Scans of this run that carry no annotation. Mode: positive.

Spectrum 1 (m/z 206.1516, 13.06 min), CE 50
206.1523[100.00]
58.0652[55.81]
84.0804[51.27]
91.6910[42.50]
56.6189[42.36]
61.3516[41.89]

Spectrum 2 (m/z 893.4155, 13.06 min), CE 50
110.0710[100.00]
120.0812[24.08]
129.1022[22.94]
200.9271[13.61]

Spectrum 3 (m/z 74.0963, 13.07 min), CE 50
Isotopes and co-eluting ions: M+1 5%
74.0964[100.00]
46.0651[11.19]

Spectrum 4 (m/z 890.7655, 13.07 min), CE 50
654.3579[100.00]
768.4543[84.33]
687.4496[81.45]
478.2697[77.49]
635.3224[76.61]
637.3513[76.07]
767.4478[76.07]
797.3840[70.51]
882.5670[68.95]
764.6167[67.92]
645.5933[67.29]
812.9326[67.09]
502.3183[66.89]
847.4660[66.11]
544.3230[65.43]
719.6014[64.84]
833.4480[64.84]
644.9797[64.55]
407.0826[63.72]
759.7457[63.62]
519.1264[61.67]
427.7203[61.08]
648.0020[59.77]
684.6675[59.52]
596.1878[58.98]
549.0034[58.79]
526.6331[58.50]
436.0907[58.15]

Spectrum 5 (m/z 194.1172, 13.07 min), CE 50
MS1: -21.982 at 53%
135.0441[100.00]
194.1176[72.51]
58.0652[30.88]
107.0494[23.85]
150.1280[7.24]

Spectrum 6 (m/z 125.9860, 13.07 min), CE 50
108.0445[100.00]
84.9594[81.01]
69.2542[63.87]
51.4752[61.91]
41.5182[61.28]
98.4204[55.62]
69.2496[55.27]

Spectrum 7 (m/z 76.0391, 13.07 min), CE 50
76.0392[100.00]
58.0652[90.53]
47.1498[81.59]
58.2188[74.12]
54.9111[71.73]

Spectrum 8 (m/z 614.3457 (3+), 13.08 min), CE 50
228.4182[100.00]
699.7745[91.99]
283.0376[86.47]
507.6597[83.69]
768.5399[81.10]
399.6946[79.88]
171.1895[78.81]
401.8198[78.12]
822.8648[76.71]
247.7909[73.49]
314.0894[73.39]

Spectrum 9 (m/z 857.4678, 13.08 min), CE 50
129.1026[100.00]
336.5675[87.21]
221.3258[81.79]
284.3820[81.15]
173.6522[80.32]
256.7092[79.44]

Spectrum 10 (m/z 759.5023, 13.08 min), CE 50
110.0714[100.00]
86.0960[50.73]
632.9077[47.66]
93.0452[43.04]
362.0232[40.80]

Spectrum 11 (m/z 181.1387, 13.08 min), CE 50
74.0785[100.00]
61.0589[37.52]
181.1389[33.18]
121.0873[25.44]
135.1142[11.24]
164.1123[6.69]
76.0941[4.68]
117.1034[2.99]

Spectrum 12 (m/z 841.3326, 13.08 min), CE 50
4596.0596[100.00]
1403.7246[99.27]

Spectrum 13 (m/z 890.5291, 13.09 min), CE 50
654.3576[100.00]
767.4445[83.74]

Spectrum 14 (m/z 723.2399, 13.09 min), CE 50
94.3760[100.00]
590.9143[92.09]
243.6259[78.66]

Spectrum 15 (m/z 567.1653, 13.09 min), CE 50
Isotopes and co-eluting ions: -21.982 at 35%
197.1007[100.00]
76.7556[70.80]
67.9776[64.55]
228.2293[63.82]

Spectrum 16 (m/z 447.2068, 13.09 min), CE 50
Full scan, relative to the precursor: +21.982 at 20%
175.1194[100.00]
70.0652[91.11]
228.4225[85.30]
190.4914[65.23]
95.3631[62.11]
53.4258[58.45]

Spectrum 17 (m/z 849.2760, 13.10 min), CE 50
110.0712[100.00]
563.7028[77.05]
310.2840[74.56]
160.1257[67.92]
204.2101[63.28]

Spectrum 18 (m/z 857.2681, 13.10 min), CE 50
110.0711[100.00]
129.1023[59.38]
89.9812[55.62]
312.3387[50.54]

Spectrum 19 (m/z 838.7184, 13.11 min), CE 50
618.9014[100.00]
184.7973[94.43]
295.2386[89.94]
205.8888[77.05]

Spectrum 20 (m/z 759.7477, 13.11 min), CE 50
110.0715[100.00]
84.0803[42.90]
129.1033[42.87]
363.4049[36.28]
379.8429[35.99]
112.1383[33.28]

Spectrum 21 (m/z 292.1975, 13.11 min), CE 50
118.0864[100.00]
175.1189[58.94]
89.9477[32.40]
50.0731[30.15]
61.0084[26.39]

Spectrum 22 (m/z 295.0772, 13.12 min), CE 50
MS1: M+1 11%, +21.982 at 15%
265.2689[100.00]
179.0905[86.08]
56.0142[83.89]
289.0369[76.17]
92.8787[74.07]

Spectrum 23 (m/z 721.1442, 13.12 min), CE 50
110.0714[100.00]
86.0962[66.55]
342.6994[49.37]
318.8623[48.56]
316.8189[47.95]
548.0980[45.83]

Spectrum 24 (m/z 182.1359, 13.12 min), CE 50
74.0787[100.00]
139.1236[71.44]
58.1950[45.24]
67.1350[38.28]
121.2890[37.94]
88.2137[37.35]
157.1364[37.30]
153.5983[35.82]
119.4362[35.45]
84.7011[32.91]

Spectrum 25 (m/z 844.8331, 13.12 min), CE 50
110.0713[100.00]
228.4249[56.40]
107.3182[38.87]
275.9893[36.62]
432.9814[36.40]

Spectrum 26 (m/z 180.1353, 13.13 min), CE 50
73.0754[100.00]
74.0787[60.79]
180.1358[42.97]
120.0842[37.52]
128.1648[26.78]

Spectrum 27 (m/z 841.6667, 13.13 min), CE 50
839.7236[100.00]
654.3577[74.71]
709.3687[73.45]
786.5564[68.48]
616.4672[67.67]
589.6535[61.34]
549.0848[59.98]
739.7094[59.98]
526.8448[53.80]
570.3449[52.99]

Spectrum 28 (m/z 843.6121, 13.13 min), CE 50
110.0713[100.00]
129.1025[50.63]
120.0805[27.00]
129.8381[15.55]

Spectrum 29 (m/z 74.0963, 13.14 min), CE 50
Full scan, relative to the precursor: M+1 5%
74.0964[100.00]
46.0651[10.17]

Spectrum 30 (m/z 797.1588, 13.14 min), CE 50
456.1032[100.00]

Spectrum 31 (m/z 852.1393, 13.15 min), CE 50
110.0712[100.00]
228.4236[41.28]
159.4377[28.59]
129.1025[26.42]
97.6758[23.18]

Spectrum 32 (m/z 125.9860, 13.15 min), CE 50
108.0446[100.00]
84.9597[41.14]
102.5677[39.43]
99.5653[38.48]
69.2047[34.81]
60.5008[32.20]
66.8678[31.62]

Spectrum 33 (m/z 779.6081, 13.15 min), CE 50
456.4123[100.00]
535.4315[88.96]

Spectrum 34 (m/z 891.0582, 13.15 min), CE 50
767.4351[100.00]
654.3598[95.13]
808.9380[84.11]
638.3279[77.61]

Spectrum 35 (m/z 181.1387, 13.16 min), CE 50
74.0785[100.00]
61.0589[37.35]
181.1388[30.42]
121.0871[19.29]
135.1137[9.66]
164.1126[6.43]
76.0942[5.04]

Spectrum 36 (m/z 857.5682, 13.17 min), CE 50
741.5234[100.00]

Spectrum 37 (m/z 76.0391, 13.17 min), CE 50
57.0125[100.00]
44.4139[89.99]
52.3533[87.50]

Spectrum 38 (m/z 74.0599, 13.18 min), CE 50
46.0650[100.00]
74.0600[5.26]

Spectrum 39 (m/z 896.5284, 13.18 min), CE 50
610.9149[100.00]
564.3732[93.17]
670.3597[79.96]
608.3256[79.30]
517.8944[78.30]
611.3220[76.05]
746.5527[75.88]
876.7948[74.78]
436.2961[74.50]
629.4716[73.84]
531.3295[72.03]
572.2668[71.92]
545.7430[71.37]
460.5619[69.77]
422.8752[67.84]
485.6455[67.68]
722.3932[67.62]
758.9132[67.57]
508.8606[66.85]
831.7825[65.75]
684.4821[65.20]
407.2004[64.43]
444.8141[64.37]
741.8740[63.99]
656.9236[62.00]
586.9476[61.67]
626.6589[59.58]
605.3254[58.81]

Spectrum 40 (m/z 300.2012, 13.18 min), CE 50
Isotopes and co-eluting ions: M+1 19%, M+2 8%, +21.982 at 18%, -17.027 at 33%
206.1433[100.00]
70.9172[98.73]
94.9998[98.14]
70.9351[95.17]

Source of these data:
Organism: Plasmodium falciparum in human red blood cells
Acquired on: Thermo Orbitrap Exploris 240
Dose: 41 µM
Health: infected
Time: 12 h
Strain: PfD7-GFP
Material: red blood cells
This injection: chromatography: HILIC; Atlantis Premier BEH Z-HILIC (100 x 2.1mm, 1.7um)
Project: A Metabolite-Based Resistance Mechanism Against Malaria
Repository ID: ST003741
